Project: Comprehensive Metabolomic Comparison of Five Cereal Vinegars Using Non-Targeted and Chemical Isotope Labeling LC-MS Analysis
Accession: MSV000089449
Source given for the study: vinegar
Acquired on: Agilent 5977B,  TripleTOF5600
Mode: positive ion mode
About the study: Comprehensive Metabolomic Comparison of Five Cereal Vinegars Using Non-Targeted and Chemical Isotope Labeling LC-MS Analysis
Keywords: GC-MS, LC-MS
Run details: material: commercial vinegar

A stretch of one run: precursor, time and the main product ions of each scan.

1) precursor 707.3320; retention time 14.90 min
strong (>30%): 263.137 360.190 361.202 707.331
medium (5-30%): 314.181 421.127 488.243 621.251 689.208 703.351

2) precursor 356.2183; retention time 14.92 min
strong (>30%): 72.083 146.116 183.112 257.187
medium (5-30%): 55.055 84.048 138.082 138.093 211.104 251.966

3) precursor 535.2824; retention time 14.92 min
strong (>30%): 86.099 255.134 273.083 273.147 358.229 386.222 386.248 517.199 535.279
medium (5-30%): 255.142

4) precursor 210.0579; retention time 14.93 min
strong (>30%): 152.055 164.049 192.047
medium (5-30%): 53.040 70.996 78.038 114.036 151.041 153.057 154.070

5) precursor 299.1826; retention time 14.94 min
strong (>30%): 167.071 281.057 283.052 299.184
medium (5-30%): 140.074 182.114 192.995 209.090 250.979 250.994

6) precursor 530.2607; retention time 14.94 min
strong (>30%): 291.166
medium (5-30%): 70.066 84.048 120.079 194.117 229.158 279.076 292.129 470.163 530.265

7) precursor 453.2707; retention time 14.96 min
strong (>30%): 86.098 116.071
medium (5-30%): 70.067 197.130 225.120 229.154 310.229 338.211 340.154 435.280

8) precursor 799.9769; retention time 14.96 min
strong (>30%): 295.171 791.465
medium (5-30%): 147.101 203.133 335.184 419.231 481.255 555.310 745.461 791.424

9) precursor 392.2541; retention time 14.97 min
strong (>30%): 86.098 120.082 149.022 150.024 233.162 261.159
medium (5-30%): 180.081 182.100 279.168 285.116

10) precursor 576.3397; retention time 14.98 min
strong (>30%): 187.143 263.136
medium (5-30%): 70.066 143.119 215.135 362.204 576.336
weak (<5%): 142.127 314.213

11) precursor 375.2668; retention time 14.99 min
strong (>30%): 165.069 199.107 225.088 249.097 358.232 375.267
medium (5-30%): 181.067 227.111 295.105 327.140

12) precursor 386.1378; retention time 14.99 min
strong (>30%): 169.076 211.083
medium (5-30%): 158.057 184.073 193.069 193.086 219.025 239.065 239.085 340.234

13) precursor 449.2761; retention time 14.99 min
strong (>30%): 86.098 279.166
medium (5-30%): 121.072 143.123 166.065 215.133 222.123 235.059 284.209 287.131

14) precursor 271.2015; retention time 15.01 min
strong (>30%): 70.068
medium (5-30%): 77.041 105.070 167.066 174.157 181.046 183.142 271.203

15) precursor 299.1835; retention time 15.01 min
strong (>30%): 95.089 250.992 281.050 283.046
medium (5-30%): 140.145 209.032 228.056 250.975 263.167 267.006

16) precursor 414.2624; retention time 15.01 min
strong (>30%): 70.067 86.098 116.069 130.088 144.101 183.144 187.091 226.127 229.156 355.145

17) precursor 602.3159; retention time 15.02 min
strong (>30%): 227.102 263.141 340.187 602.314
medium (5-30%): 70.067 199.108 229.153 247.114 376.229 394.173

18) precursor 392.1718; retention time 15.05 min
strong (>30%): 86.098 149.023 150.024 199.178 227.180 253.085 285.109 327.121
medium (5-30%): 120.078 345.139

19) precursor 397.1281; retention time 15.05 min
strong (>30%): 86.095 362.260 379.174 379.293 397.130
medium (5-30%): 72.084 146.095 147.081 157.063 265.136

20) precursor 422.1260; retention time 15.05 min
strong (>30%): 142.033 151.040 188.042 217.082 363.137 404.253
medium (5-30%): 167.017 240.097 249.062 306.098

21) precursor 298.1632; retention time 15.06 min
strong (>30%): 249.987 266.021 282.052
medium (5-30%): 73.046 84.083 143.071 191.991 192.004 202.021 280.151

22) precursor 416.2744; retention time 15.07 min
strong (>30%): 72.085 86.098 185.169 213.154 240.091 352.124 398.316
medium (5-30%): 199.065 204.149 255.122

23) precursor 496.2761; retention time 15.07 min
strong (>30%): 144.102
medium (5-30%): 70.069 129.065 257.186 271.060 293.211 353.181 406.114 487.199 496.274

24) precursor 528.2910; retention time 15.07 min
strong (>30%): 198.149 238.177 320.259 338.264 528.294
medium (5-30%): 159.126 208.171 302.236 302.251 329.153

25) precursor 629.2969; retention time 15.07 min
strong (>30%): 273.141 274.147 629.291
medium (5-30%): 70.068 175.110 272.164 420.213 421.207 611.273 611.293

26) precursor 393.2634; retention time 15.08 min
strong (>30%): 86.098 87.102 181.080 183.085 199.179 328.122 357.263
medium (5-30%): 227.118 237.102 393.259

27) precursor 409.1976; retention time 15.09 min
strong (>30%): 86.096 231.126 234.148 391.231
medium (5-30%): 137.059 147.100 169.065 173.069 251.120 391.302

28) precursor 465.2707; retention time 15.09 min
strong (>30%): 144.102 241.155 465.269
medium (5-30%): 70.070 86.096 158.091 197.122 239.137 267.068 375.160

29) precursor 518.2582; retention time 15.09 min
strong (>30%): 518.258
medium (5-30%): 177.058
weak (<5%): 145.030 177.048 261.092 262.079 279.175 500.240

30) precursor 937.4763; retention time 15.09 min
strong (>30%): 337.150 488.249 694.354 937.478
medium (5-30%): 244.128 354.179 450.230 469.241 666.361 822.414

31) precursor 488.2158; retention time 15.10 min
strong (>30%): 424.173 465.696 488.209
medium (5-30%): 70.069 237.071 266.077 272.117 352.653 401.169 465.722

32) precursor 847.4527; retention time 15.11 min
strong (>30%): 502.251 847.454
medium (5-30%): 268.159 369.224 601.299 613.375 714.441
weak (<5%): 155.085 219.148 235.098

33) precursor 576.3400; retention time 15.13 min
strong (>30%): 263.137 350.177 576.333
medium (5-30%): 70.070 120.080 157.099 199.177 215.139 227.183 558.340

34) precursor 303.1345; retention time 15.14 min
strong (>30%): 115.053 116.047 128.070 137.053 145.050 154.000 189.060 209.044 257.096 257.125

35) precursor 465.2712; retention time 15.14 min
strong (>30%): 144.103 241.154
medium (5-30%): 70.068 197.129 239.136
weak (<5%): 368.167 447.108

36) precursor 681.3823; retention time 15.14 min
strong (>30%): 245.113
medium (5-30%): 70.068 86.097 324.186 358.196 437.291
weak (<5%): 264.109 663.330

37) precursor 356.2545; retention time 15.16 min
strong (>30%): 70.067 169.134 197.128
medium (5-30%): 86.098 160.135 183.148 211.144 244.131 257.187 259.207

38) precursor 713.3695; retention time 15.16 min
strong (>30%): 244.130 245.132 489.251 713.364
medium (5-30%): 70.067 147.077 217.133 218.139 322.179 488.246

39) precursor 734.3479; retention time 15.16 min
strong (>30%): 734.348
medium (5-30%): 606.281 689.318
weak (<5%): 463.223 509.234 510.224 588.275 637.307 717.326 732.016

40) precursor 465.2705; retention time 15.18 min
strong (>30%): 144.104 241.154
medium (5-30%): 70.067 197.137 239.138 322.172 465.266
weak (<5%): 84.049

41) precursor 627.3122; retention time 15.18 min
strong (>30%): 627.305
medium (5-30%): 120.081 160.135 177.100 205.102 235.105 318.184 514.239 591.297 609.291

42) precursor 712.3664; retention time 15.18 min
strong (>30%): 244.130 488.253 712.371
medium (5-30%): 147.076 217.134 245.129 322.179 360.195 469.251 597.299

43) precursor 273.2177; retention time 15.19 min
strong (>30%): 86.098 160.134
medium (5-30%): 69.072 200.107

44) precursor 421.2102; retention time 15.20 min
strong (>30%): 243.087 378.162
medium (5-30%): 172.089 198.065 200.078 244.088 307.106 378.143 404.208 421.216

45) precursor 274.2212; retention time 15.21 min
strong (>30%): 86.097 87.101 201.048
medium (5-30%): 128.045 129.069 160.142 161.135 173.049 200.076 210.096

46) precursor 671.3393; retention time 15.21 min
strong (>30%): 447.230
medium (5-30%): 70.066 217.137 245.123 314.181 429.202 538.305 566.307 653.322 671.341

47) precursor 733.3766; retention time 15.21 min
strong (>30%): 155.093 245.099 248.140 378.237 487.263 488.247 687.282 715.239 715.305 730.961

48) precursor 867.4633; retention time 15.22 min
strong (>30%): 867.453
medium (5-30%): 425.185 605.286 718.360 736.365
weak (<5%): 283.142 580.209 621.285 623.271 736.409

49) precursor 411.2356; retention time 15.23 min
strong (>30%): 411.232
medium (5-30%): 375.267 393.260
weak (<5%): 187.077 220.087 226.077 357.239 358.235 393.116 393.194

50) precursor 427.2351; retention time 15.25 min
strong (>30%): 171.092 229.154 267.131 427.232
medium (5-30%): 144.079 144.099 155.084 193.132 409.157 410.199

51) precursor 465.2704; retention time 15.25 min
strong (>30%): 70.068 144.102 241.153
medium (5-30%): 197.137 225.130 465.266

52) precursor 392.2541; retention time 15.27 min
strong (>30%): 120.079 149.024 150.027 392.250
medium (5-30%): 86.098 210.087 233.160 261.167 275.199 319.137

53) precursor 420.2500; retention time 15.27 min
strong (>30%): 70.067 233.125 261.126
medium (5-30%): 149.021 277.159 307.136 323.205 402.176 402.340 420.248

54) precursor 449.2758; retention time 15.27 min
strong (>30%): 86.098 120.083 229.044 245.113 318.193
medium (5-30%): 124.037 143.116 235.078 284.189 302.171

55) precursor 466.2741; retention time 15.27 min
strong (>30%): 70.066 144.102 241.154 242.157
medium (5-30%): 116.072 145.097 172.074 215.140 242.143 448.253

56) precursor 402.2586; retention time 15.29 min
strong (>30%): 72.083 144.102 172.100 271.161
medium (5-30%): 86.099 225.091 231.177 240.128 271.177 294.066

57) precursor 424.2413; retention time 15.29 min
strong (>30%): 311.156 424.237
medium (5-30%): 167.068 212.094 279.095 406.201
weak (<5%): 149.023 199.126

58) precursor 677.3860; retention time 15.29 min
strong (>30%): 263.142 298.175 316.179 415.255 677.381
medium (5-30%): 86.099 185.090 203.104 316.195 387.254

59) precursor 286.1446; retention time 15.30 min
strong (>30%): 79.053 122.060 138.089 170.054 286.147
medium (5-30%): 77.040 103.051 123.073 131.051 149.095

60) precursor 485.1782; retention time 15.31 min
strong (>30%): 86.104 144.102 294.208

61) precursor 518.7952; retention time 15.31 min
strong (>30%): 226.122 263.137 360.194
medium (5-30%): 70.065 84.041 183.146 211.146 324.241 354.180 354.195

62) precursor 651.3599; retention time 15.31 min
strong (>30%): 230.138 263.139 305.190 325.208 335.197 567.314 597.334
medium (5-30%): 277.198 307.190 371.214

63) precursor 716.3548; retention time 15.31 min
strong (>30%): 263.142 346.163 716.360
medium (5-30%): 147.098 361.204 602.096 687.262 698.352 699.417 707.818

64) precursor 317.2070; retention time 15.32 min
strong (>30%): 86.097 158.120
medium (5-30%): 123.082 132.102 144.078 158.111 243.041
weak (<5%): 118.923 125.098

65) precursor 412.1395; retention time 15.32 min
strong (>30%): 256.097 274.108
medium (5-30%): 174.090 186.080 228.101 384.141 394.167
weak (<5%): 200.105 290.075

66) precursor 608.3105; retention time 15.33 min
strong (>30%): 263.139 394.175 608.305
medium (5-30%): 70.067 187.142 215.138 271.169 394.202 447.162 590.193

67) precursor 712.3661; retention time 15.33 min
strong (>30%): 360.193
medium (5-30%): 263.137 325.186 353.182 597.290
weak (<5%): 217.135 240.096 450.233 473.263

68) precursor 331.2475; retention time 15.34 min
strong (>30%): 153.069 165.065 165.075 193.064 210.067 221.060 225.091 253.084
medium (5-30%): 130.064 181.067

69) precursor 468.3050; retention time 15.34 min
strong (>30%): 110.073 264.169 310.186 404.227 432.272 432.280 450.216 450.245 450.300 468.300

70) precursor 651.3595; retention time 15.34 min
strong (>30%): 230.139 263.140 277.199 305.187 307.204 567.313 567.343 597.328
medium (5-30%): 335.191 371.218

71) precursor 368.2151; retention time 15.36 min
strong (>30%): 181.096 368.214
medium (5-30%): 70.068 72.082 160.135 187.064 209.091
weak (<5%): 86.100 167.080 209.100

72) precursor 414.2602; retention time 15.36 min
strong (>30%): 70.066 86.099 116.074 128.070 158.117 186.093 197.128 299.203
medium (5-30%): 69.073 201.066

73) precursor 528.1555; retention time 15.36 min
strong (>30%): 528.159
medium (5-30%): 110.070 198.151 302.080 302.258 303.073 327.202 415.219 510.302 510.344

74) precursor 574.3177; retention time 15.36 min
strong (>30%): 574.321
medium (5-30%): 120.080 229.151 348.162 415.217 461.236 556.253
weak (<5%): 70.067 229.164 348.137

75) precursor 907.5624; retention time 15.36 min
strong (>30%): 147.101 890.531 890.566
medium (5-30%): 149.081 203.128 367.224 705.383 844.524 899.025 899.054

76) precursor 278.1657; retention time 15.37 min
strong (>30%): 278.164
medium (5-30%): 180.078 195.091 196.098 220.094 222.104 234.103 248.119 262.133 263.141

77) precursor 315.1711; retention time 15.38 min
strong (>30%): 190.121 315.172
medium (5-30%): 70.068 118.064 119.071 131.048 153.102 172.114 200.107 287.172

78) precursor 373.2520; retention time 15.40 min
strong (>30%): 73.048 252.966 266.996 268.994
medium (5-30%): 250.992 267.011 283.037 283.051 283.073 357.045

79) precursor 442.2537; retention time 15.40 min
strong (>30%): 86.096 168.099 186.072 214.112 241.148 283.163 351.125 395.917 424.163 424.259

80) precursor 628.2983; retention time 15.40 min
strong (>30%): 273.147 420.220
medium (5-30%): 317.129 355.112 398.225 420.188 539.199 584.214 598.195 610.247

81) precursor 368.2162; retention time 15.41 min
strong (>30%): 70.067 72.083 160.138 181.095 181.107 209.079 209.102 368.216
medium (5-30%): 160.125 317.143

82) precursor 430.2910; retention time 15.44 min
strong (>30%): 86.098 199.181 204.122 227.174 313.118
medium (5-30%): 188.068 198.080 241.082 299.116 300.137

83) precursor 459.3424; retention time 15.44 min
strong (>30%): 84.078 299.119 315.068 396.260 423.308 441.234 441.345
medium (5-30%): 323.238 341.251 413.169

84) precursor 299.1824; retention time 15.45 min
strong (>30%): 299.185
medium (5-30%): 70.067 136.104 165.077 167.076 179.151 250.985 267.023 283.041 283.056

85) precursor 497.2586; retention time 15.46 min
strong (>30%): 144.103 302.072
medium (5-30%): 70.068 86.098 167.079 179.094 241.084 257.189 347.142 497.252

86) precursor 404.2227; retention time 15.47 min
strong (>30%): 72.083 86.094 299.114 300.101 386.183
medium (5-30%): 135.112 158.110 160.076 258.113 286.075

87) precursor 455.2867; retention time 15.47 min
strong (>30%): 86.098 197.129 199.177 296.209
medium (5-30%): 72.082 227.170 231.163 335.164 342.205 383.224

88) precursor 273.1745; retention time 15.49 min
strong (>30%): 86.099 160.133 227.109
medium (5-30%): 72.084 91.061 109.100 125.054 131.085 146.117 273.172

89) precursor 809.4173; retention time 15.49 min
strong (>30%): 339.205 425.215 453.204 538.310 694.353
medium (5-30%): 360.191 566.289 581.256 601.307 809.418

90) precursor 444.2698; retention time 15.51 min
strong (>30%): 72.083 182.044 186.112 200.053 214.107 231.168 285.184 313.169 331.117
medium (5-30%): 390.251

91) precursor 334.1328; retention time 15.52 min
strong (>30%): 214.120
medium (5-30%): 91.056 120.085 153.072 166.079 229.103 242.119 290.165 299.172 316.229

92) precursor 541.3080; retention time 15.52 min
strong (>30%): 234.128 246.134 263.152
medium (5-30%): 271.090 397.142 457.298 497.192 497.323 523.339 541.309

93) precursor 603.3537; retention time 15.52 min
strong (>30%): 246.128 263.152
medium (5-30%): 144.099 167.064 234.115 234.136 422.170 470.235 490.204 585.236

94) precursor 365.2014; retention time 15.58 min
strong (>30%): 252.119 365.204
medium (5-30%): 138.109 139.038 177.144 206.120 234.093

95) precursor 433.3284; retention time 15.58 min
strong (>30%): 137.055 181.046 195.094 203.068 259.059 265.119 275.202 319.098 366.036 415.307

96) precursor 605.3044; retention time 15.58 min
strong (>30%): 381.196 463.237 533.300 587.210
medium (5-30%): 304.129 360.120 435.268

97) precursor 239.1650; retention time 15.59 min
strong (>30%): 123.085
medium (5-30%): 55.059 77.036 79.051 81.034 81.074 89.061 147.079 147.112 168.080

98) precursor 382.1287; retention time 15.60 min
strong (>30%): 244.097 382.129
medium (5-30%): 121.029 188.109 214.086 215.104 216.103 268.096 346.275 354.130

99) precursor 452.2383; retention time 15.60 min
strong (>30%): 120.079 221.126
medium (5-30%): 171.089 223.097 243.112 302.186 303.118 303.142 321.139 349.200

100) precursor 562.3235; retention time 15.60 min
strong (>30%): 263.138
medium (5-30%): 70.066 86.098 264.141 562.317

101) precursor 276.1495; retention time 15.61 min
strong (>30%): 193.075 259.121 276.148
medium (5-30%): 169.076 192.071 195.091 234.100 247.108 260.127 261.127

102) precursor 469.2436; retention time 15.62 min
strong (>30%): 70.067 144.102 181.096 229.154 337.149 354.170 465.201 469.238
medium (5-30%): 207.102 240.099

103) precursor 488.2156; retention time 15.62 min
strong (>30%): 431.673 488.219
medium (5-30%): 70.067 116.073 120.079 121.084 264.141 321.087 373.188 470.305

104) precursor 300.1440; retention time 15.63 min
strong (>30%): 168.067 178.060 180.063 236.125 254.135
medium (5-30%): 121.100 164.063 193.086 218.121 268.017

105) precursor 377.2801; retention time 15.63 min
strong (>30%): 377.280
medium (5-30%): 91.052 145.068 147.071 152.072 163.078 177.089 342.229 342.249 360.270

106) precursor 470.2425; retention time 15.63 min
strong (>30%): 70.070 97.064 144.102 156.071 163.083 209.102 245.105 337.156 338.144 338.169

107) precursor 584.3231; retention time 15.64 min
strong (>30%): 213.116 213.128 239.037 340.093 419.172 566.196
medium (5-30%): 70.069 241.155 356.177 566.314

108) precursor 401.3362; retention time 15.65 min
strong (>30%): 179.048 265.233 266.213 283.240 336.071 348.310 351.092 365.318 383.133 383.338

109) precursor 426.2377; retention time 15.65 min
strong (>30%): 86.099 120.083 233.165 261.160
medium (5-30%): 103.057 152.110 196.063 237.115 362.194 380.190

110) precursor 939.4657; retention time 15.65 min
strong (>30%): 337.153 338.154 451.243 695.365
medium (5-30%): 490.240 667.367 694.339 694.370 711.355 824.402

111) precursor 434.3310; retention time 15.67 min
strong (>30%): 434.326
medium (5-30%): 70.069 129.067 149.026 181.051 231.172 299.255 399.290 416.308 416.337

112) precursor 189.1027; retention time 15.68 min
strong (>30%): 121.070 145.076 146.081 159.088 161.103
medium (5-30%): 80.053 91.053 94.067 105.066 131.062

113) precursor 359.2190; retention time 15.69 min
strong (>30%): 86.100 182.118 200.121
medium (5-30%): 70.066 182.130 200.129 200.145 229.016 251.131 341.183

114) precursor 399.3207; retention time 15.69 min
strong (>30%): 346.269 363.295 381.307
medium (5-30%): 95.083 126.092 176.111 285.091 306.240 307.148 363.314

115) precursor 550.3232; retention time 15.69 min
strong (>30%): 229.153 550.323
medium (5-30%): 70.067 86.098 249.121 342.235 342.248 378.258 419.223 504.315

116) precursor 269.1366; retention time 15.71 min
strong (>30%): 67.060 83.050 91.054 113.964 115.063 117.071 131.053 137.056

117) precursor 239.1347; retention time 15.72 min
strong (>30%): 77.040 103.057 121.067 134.911 151.089 165.104 166.110 195.150
medium (5-30%): 79.056 180.128

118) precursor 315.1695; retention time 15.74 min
strong (>30%): 190.121
medium (5-30%): 91.058 118.064 119.073 153.096 157.091 172.111 224.102 282.040 315.170
